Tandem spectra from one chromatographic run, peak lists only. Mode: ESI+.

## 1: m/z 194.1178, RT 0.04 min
strong (>30%): 135.044 194.118
medium (5-30%): 58.066
weak (<5%): 107.049

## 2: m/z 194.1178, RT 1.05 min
strong (>30%): 135.044 194.118
medium (5-30%): 58.066
weak (<5%): 107.049

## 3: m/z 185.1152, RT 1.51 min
strong (>30%): 84.960 185.115
medium (5-30%): 72.081 93.037 95.016 162.008 163.115

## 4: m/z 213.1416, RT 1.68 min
strong (>30%): 145.043 213.142
medium (5-30%): 129.048 131.027 195.132 197.111
weak (<5%): 88.076 147.022 179.100 196.135

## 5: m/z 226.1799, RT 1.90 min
strong (>30%): 81.070 83.086 95.086 100.076 163.148 180.175 226.181
medium (5-30%): 97.101 107.086 121.101

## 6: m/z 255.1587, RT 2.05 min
strong (>30%): 195.138
medium (5-30%): 57.070 95.086 109.101 137.096 139.075 149.133 151.148 167.143 255.159

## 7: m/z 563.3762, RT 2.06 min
strong (>30%): 563.376
medium (5-30%): 58.961 76.085 115.965 117.998 133.970 203.758 437.510

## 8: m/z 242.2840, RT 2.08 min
strong (>30%): 242.284
medium (5-30%): 57.070 71.086 130.159
weak (<5%): 91.996 208.884 228.800 231.900

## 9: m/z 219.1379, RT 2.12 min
strong (>30%): 219.138
medium (5-30%): 163.076 177.091 191.143
weak (<5%): 57.070 107.085 131.086 149.095 173.133 177.128

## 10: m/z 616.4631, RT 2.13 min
strong (>30%): 59.050
medium (5-30%): 115.075 115.959 117.091 117.960 133.970 175.134
weak (<5%): 57.034 58.961 217.215

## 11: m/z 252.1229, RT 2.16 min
strong (>30%): 196.060 224.092 252.123
medium (5-30%): 98.985
weak (<5%): 64.928

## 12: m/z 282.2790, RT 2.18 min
strong (>30%): 282.280
medium (5-30%): 69.070 83.086 86.060 100.076 168.130 188.993 240.272

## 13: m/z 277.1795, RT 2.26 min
strong (>30%): 57.070 147.044 165.055 221.118
medium (5-30%): 203.106 277.176
weak (<5%): 259.170 272.855

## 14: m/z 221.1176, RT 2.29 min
strong (>30%): 57.070 147.044 165.055
medium (5-30%): 203.107
weak (<5%): 148.048

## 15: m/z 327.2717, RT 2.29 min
strong (>30%): 95.016
medium (5-30%): 77.006 81.070 327.271
weak (<5%): 57.070

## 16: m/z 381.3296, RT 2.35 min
strong (>30%): 381.330
medium (5-30%): 91.876 120.906 129.048 145.043 247.998 365.847

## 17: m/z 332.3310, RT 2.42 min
strong (>30%): 91.054 332.331
medium (5-30%): 58.066 240.269
weak (<5%): 173.011 241.273

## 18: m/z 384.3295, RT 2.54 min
strong (>30%): 384.330
medium (5-30%): 92.053
weak (<5%): 61.066 90.977 95.075 100.064 166.059 173.803 221.045

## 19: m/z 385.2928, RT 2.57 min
strong (>30%): 385.292
weak (<5%): 58.014 92.053 104.903

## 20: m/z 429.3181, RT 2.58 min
strong (>30%): 429.319
medium (5-30%): 91.058 359.030
weak (<5%): 67.055 73.047 83.086 95.085 97.101 167.055 319.298

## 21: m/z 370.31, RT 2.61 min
strong (>30%): 78.037 370.313
medium (5-30%): 91.058 136.043 285.011 355.071
weak (<5%): 73.047 80.880 247.243

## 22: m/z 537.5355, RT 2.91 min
strong (>30%): 282.279
medium (5-30%): 281.295 299.306
weak (<5%): 283.284

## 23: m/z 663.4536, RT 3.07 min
strong (>30%): 57.070 327.077 383.142 439.203 495.266 551.328
medium (5-30%): 101.885 449.470 607.395

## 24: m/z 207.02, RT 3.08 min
strong (>30%): 115.964 133.975
medium (5-30%): 165.991 184.002
weak (<5%): 116.972 156.991

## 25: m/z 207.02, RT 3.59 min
strong (>30%): 115.964 133.975
medium (5-30%): 165.991 184.001
weak (<5%): 116.972 156.991

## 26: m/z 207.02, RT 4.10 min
strong (>30%): 115.964 133.975
medium (5-30%): 116.972 165.991 184.002

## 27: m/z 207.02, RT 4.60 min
strong (>30%): 115.964 133.975
medium (5-30%): 156.991 165.992 184.002
weak (<5%): 116.972

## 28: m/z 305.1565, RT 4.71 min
strong (>30%): 305.157
medium (5-30%): 90.977
weak (<5%): 50.005

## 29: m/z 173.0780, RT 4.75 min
strong (>30%): 173.079
medium (5-30%): 149.941
weak (<5%): 90.903 121.957 122.965

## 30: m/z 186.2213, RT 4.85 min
strong (>30%): 121.966 186.222
medium (5-30%): 119.975 144.983
weak (<5%): 62.930 74.097 103.956 116.952 122.964 162.993

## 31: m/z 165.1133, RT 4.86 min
strong (>30%): 83.061 124.087 148.087 165.114
medium (5-30%): 113.964 115.964 116.972 123.092 125.082 133.975

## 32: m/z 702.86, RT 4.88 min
strong (>30%): 90.977 158.964 226.952
medium (5-30%): 362.927
weak (<5%): 294.939

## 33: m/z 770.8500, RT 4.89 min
strong (>30%): 90.977 158.964 226.952
medium (5-30%): 362.926
weak (<5%): 430.914

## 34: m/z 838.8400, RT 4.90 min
strong (>30%): 90.977 158.964 226.952
medium (5-30%): 362.928 430.915

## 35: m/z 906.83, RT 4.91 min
strong (>30%): 90.977 158.964 226.952
medium (5-30%): 362.928 430.913

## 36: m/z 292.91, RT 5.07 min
strong (>30%): 202.900 228.879 230.874 246.885 268.873 286.885
medium (5-30%): 57.935 115.964 204.896 288.880

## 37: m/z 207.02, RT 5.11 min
strong (>30%): 115.964 133.975
medium (5-30%): 116.972 165.991 184.002
weak (<5%): 156.991

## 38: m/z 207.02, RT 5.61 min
strong (>30%): 115.964 133.975
medium (5-30%): 116.972 165.991 184.002
weak (<5%): 156.991

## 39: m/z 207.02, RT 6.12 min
strong (>30%): 115.964 133.975
medium (5-30%): 116.972 165.991 184.002
weak (<5%): 156.991

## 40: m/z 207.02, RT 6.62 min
strong (>30%): 115.964 133.975
medium (5-30%): 116.972 165.991 184.002
weak (<5%): 156.991

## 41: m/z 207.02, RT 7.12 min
strong (>30%): 115.964 133.975
medium (5-30%): 116.973 165.991 184.002
weak (<5%): 156.991

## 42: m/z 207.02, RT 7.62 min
strong (>30%): 115.964 133.975
medium (5-30%): 165.114 165.991 184.002
weak (<5%): 116.973 156.991 166.097

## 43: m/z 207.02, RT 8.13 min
strong (>30%): 115.964 133.975
medium (5-30%): 116.972 184.002
weak (<5%): 156.991 165.991

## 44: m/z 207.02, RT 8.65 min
strong (>30%): 115.964 133.975
medium (5-30%): 116.972 184.002
weak (<5%): 165.114 165.991

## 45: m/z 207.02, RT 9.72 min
strong (>30%): 115.964 133.975
medium (5-30%): 156.991 165.113 165.991 184.002
weak (<5%): 116.972

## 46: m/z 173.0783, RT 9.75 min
strong (>30%): 173.079
weak (<5%): 143.117 146.071 164.925

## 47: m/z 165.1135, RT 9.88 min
strong (>30%): 83.061 148.087 165.114
medium (5-30%): 123.092 124.087 125.082
weak (<5%): 59.061 66.034 115.964 147.092

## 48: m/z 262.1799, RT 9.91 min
strong (>30%): 262.180
medium (5-30%): 57.070 58.066 189.091
weak (<5%): 124.087 138.102 144.982 178.159 206.118 245.154

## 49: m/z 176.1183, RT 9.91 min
strong (>30%): 176.118
medium (5-30%): 135.092
weak (<5%): 134.071 136.087 136.099 148.087 158.071 159.066 159.092 161.094

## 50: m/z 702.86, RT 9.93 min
strong (>30%): 90.977 158.964 226.952
medium (5-30%): 362.927
weak (<5%): 294.939

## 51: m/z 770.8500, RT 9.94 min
strong (>30%): 90.977 158.964 226.952
medium (5-30%): 362.927 430.915
weak (<5%): 294.939

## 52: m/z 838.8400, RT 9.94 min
strong (>30%): 90.977 158.964 226.952
medium (5-30%): 362.927 430.914
weak (<5%): 294.940

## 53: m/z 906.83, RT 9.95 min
strong (>30%): 90.977 158.964 226.952
medium (5-30%): 362.926 430.915

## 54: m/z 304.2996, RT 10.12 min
strong (>30%): 304.300
medium (5-30%): 80.050 90.977 211.872 240.876 241.883 258.887 270.898 271.893 299.888

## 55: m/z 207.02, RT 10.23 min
strong (>30%): 115.964 133.975
medium (5-30%): 116.972 165.991 184.002
weak (<5%): 156.991

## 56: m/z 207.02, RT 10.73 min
strong (>30%): 115.964 133.975
medium (5-30%): 116.972 165.991 184.002
weak (<5%): 113.964 156.991

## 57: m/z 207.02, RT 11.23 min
strong (>30%): 115.964 133.975
medium (5-30%): 116.972 165.991 184.002
weak (<5%): 156.991 165.114

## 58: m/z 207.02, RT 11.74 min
strong (>30%): 115.964 133.975
medium (5-30%): 116.972 165.991 184.002
weak (<5%): 156.991 165.114

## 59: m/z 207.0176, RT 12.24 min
strong (>30%): 115.964 133.975
medium (5-30%): 165.992 184.002
weak (<5%): 116.972 156.991 165.114

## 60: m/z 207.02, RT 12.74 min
strong (>30%): 115.964 133.975
medium (5-30%): 165.991 184.002
weak (<5%): 156.990

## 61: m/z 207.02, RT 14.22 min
strong (>30%): 115.964 133.975
medium (5-30%): 165.114 165.991 184.002

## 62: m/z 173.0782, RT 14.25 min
strong (>30%): 173.079
weak (<5%): 109.966 121.957 130.061

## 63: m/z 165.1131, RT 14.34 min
strong (>30%): 83.061 124.087 148.087 165.114
medium (5-30%): 123.092 125.082 147.092
weak (<5%): 59.061 66.034 125.071

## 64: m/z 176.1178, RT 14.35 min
strong (>30%): 176.118
medium (5-30%): 135.092
weak (<5%): 134.071 136.087 136.099 148.087 158.071 159.066 159.092 161.095

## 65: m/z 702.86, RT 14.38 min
strong (>30%): 90.977 158.964 226.952
medium (5-30%): 362.927
weak (<5%): 294.940

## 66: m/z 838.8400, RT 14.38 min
strong (>30%): 90.977 158.964 226.952
medium (5-30%): 362.926 430.915

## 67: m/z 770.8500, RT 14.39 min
strong (>30%): 90.977 158.964 226.952
medium (5-30%): 362.927 430.913

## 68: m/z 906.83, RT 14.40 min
strong (>30%): 90.977 158.964 226.951
medium (5-30%): 330.214 362.927 430.912
weak (<5%): 206.255 584.008

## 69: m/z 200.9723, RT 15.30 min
strong (>30%): 115.979 128.951 131.974 146.962 149.985 155.975 177.957
medium (5-30%): 55.935 159.969 177.980

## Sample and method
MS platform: Q Exactive
Study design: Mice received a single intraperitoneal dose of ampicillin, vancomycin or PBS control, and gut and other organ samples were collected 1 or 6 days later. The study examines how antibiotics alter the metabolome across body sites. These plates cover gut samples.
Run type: blank
Method: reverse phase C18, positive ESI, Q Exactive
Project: ABX 3D Mouse Plates 1-16
